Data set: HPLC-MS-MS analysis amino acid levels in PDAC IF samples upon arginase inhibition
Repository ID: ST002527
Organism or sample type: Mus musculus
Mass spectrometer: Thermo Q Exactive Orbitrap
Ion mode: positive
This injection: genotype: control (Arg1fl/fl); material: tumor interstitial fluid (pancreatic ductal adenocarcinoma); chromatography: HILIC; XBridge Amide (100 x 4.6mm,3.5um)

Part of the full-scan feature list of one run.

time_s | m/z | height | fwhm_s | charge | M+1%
461 | 146.0185 | 2.3e5 | 21 | - | -
461 | 118.0999 | 2.3e5 | 7 | - | -
461 | 78.9556 | 2.2e5 | 21 | - | -
461 | 291.9955 | 1.7e5 | 8 | - | -
461 | 317.0476 | 1.1e5 | 10 | - | -
461 | 295.0661 | 1.1e5 | 11 | - | -
461 | 183.1581 | 1.0e5 | 13 | - | -
461 | 234.9166 | 9.9e4 | 15 | - | -
461 | 222.0967 | 8.2e4 | 16 | - | -
461 | 252.9717 | 6.8e4 | 18 | - | -
461 | 96.0443 | 6.8e4 | 85 | - | -
461 | 76.0756 | 6.7e4 | 50 | - | -
461 | 111.0589 | 5.9e4 | 6 | - | -
461 | 270.0076 | 5.7e4 | 8 | - | -
461 | 82.0263 | 5.5e4 | 18 | - | -
461 | 241.0788 | 4.4e4 | 6 | - | -
463 | 263.2436 | 7.3e5 | 10 | 1 | 12
463 | 118.0788 | 5.5e5 | 11 | - | -
463 | 209.9958 | 5.3e5 | 10 | - | -
463 | 104.0527 | 4.8e5 | 10 | - | -
463 | 194.0218 | 4.8e5 | 10 | - | -
463 | 118.1018 | 4.0e5 | 10 | - | -
463 | 202.9689 | 3.9e5 | 15 | - | -
463 | 231.9834 | 3.6e5 | 10 | - | -
463 | 196.9519 | 2.7e5 | 21 | - | -
463 | 225.9696 | 2.4e5 | 10 | - | -
463 | 140.0443 | 2.3e5 | 11 | - | -
463 | 254.0396 | 1.7e5 | 11 | - | -
463 | 107.0652 | 1.4e5 | 10 | - | -
463 | 157.0641 | 1.2e5 | 8 | - | -
463 | 139.0177 | 1.1e5 | 39 | - | -
463 | 285.9816 | 9.3e4 | 9 | - | -
463 | 276.0217 | 8.7e4 | 8 | - | -
463 | 298.0125 | 7.5e4 | 8 | - | -
463 | 282.0387 | 7.5e4 | 6 | - | -
463 | 289.0523 | 7.4e4 | 8 | - | -
463 | 273.9680 | 7.1e4 | 8 | - | -
463 | 258.1695 | 6.6e4 | 7 | - | -
463 | 289.9418 | 6.1e4 | 8 | - | -
463 | 247.1758 | 6.0e4 | 6 | - | -
463 | 180.9870 | 4.5e4 | 7 | - | -
464 | 320.3012 | 7.7e5 | 9 | 1 | 18
464 | 155.0747 | 3.8e5 | 13 | - | -
464 | 255.1839 | 3.3e5 | 9 | - | -
464 | 332.3013 | 2.4e5 | 9 | - | -
464 | 151.0577 | 1.7e5 | 11 | - | -
464 | 262.9813 | 1.5e5 | 18 | - | -
464 | 157.0784 | 1.4e5 | 13 | - | -
464 | 117.4899 | 1.3e5 | 11 | - | -
464 | 157.0390 | 1.2e5 | 10 | - | -
465 | 182.0315 | 5.3e5 | 27 | - | -
465 | 177.1367 | 4.8e5 | 14 | 1 | 11
465 | 157.0712 | 4.5e5 | 11 | - | -
465 | 94.9295 | 2.7e5 | 18 | - | -
465 | 183.0613 | 2.5e5 | 24 | - | -
465 | 180.9779 | 2.5e5 | 21 | - | -
465 | 260.0439 | 2.2e5 | 27 | - | -
465 | 186.9952 | 2.2e5 | 17 | - | -
465 | 185.0209 | 1.8e5 | 30 | - | -
465 | 275.2437 | 1.6e5 | 11 | - | -
465 | 225.0715 | 1.6e5 | 28 | - | -
465 | 364.2444 | 1.4e5 | 9 | - | -
465 | 122.9642 | 1.3e5 | 16 | - | -
465 | 283.1621 | 1.1e5 | 7 | - | -
465 | 60.0574 | 7.9e4 | 37 | - | -
465 | 165.0133 | 5.8e4 | 13 | - | -
465 | 151.0963 | 5.4e4 | 13 | - | -
467 | 237.9784 | 4.9e5 | 21 | - | -
467 | 115.0866 | 4.0e5 | 23 | - | -
467 | 216.0538 | 3.6e5 | 9 | - | -
467 | 199.0010 | 3.6e5 | 26 | - | -
467 | 218.9430 | 3.6e5 | 17 | - | -
467 | 182.0576 | 3.5e5 | 9 | - | -
467 | 222.0708 | 3.0e5 | 9 | - | -
467 | 278.9551 | 2.8e5 | 18 | - | -
467 | 61.0286 | 2.1e5 | 73 | - | -
467 | 207.9977 | 2.0e5 | 10 | - | -
467 | 238.0445 | 1.8e5 | 9 | - | -
467 | 199.9988 | 1.6e5 | 28 | - | -
467 | 218.0333 | 1.5e5 | 26 | - | -
467 | 276.0748 | 1.5e5 | 7 | - | -
467 | 192.0240 | 1.5e5 | 4 | - | -
467 | 294.9286 | 1.5e5 | 18 | - | -
467 | 240.0650 | 1.5e5 | 33 | - | -
467 | 160.9011 | 1.4e5 | 21 | - | -
467 | 181.0945 | 1.4e5 | 9 | - | -
467 | 118.6865 | 1.4e5 | 13 | - | -
467 | 297.9902 | 1.3e5 | 9 | - | -
467 | 314.0304 | 1.3e5 | 10 | - | -
467 | 298.0566 | 1.2e5 | 11 | - | -
467 | 263.9200 | 8.6e4 | 7 | - | -
467 | 261.1807 | 8.3e4 | 6 | - | -
467 | 85.0267 | 7.7e4 | 11 | - | -
467 | 271.9904 | 7.1e4 | 6 | - | -
467 | 108.0807 | 6.1e4 | 11 | - | -
468 | 240.1087 | 2.3e5 | 11 | - | -
468 | 204.1087 | 2.0e5 | 6 | - | -
468 | 245.1492 | 1.8e5 | 20 | - | -
468 | 176.1455 | 1.5e5 | 14 | - | -
468 | 224.1126 | 1.4e5 | 15 | - | -
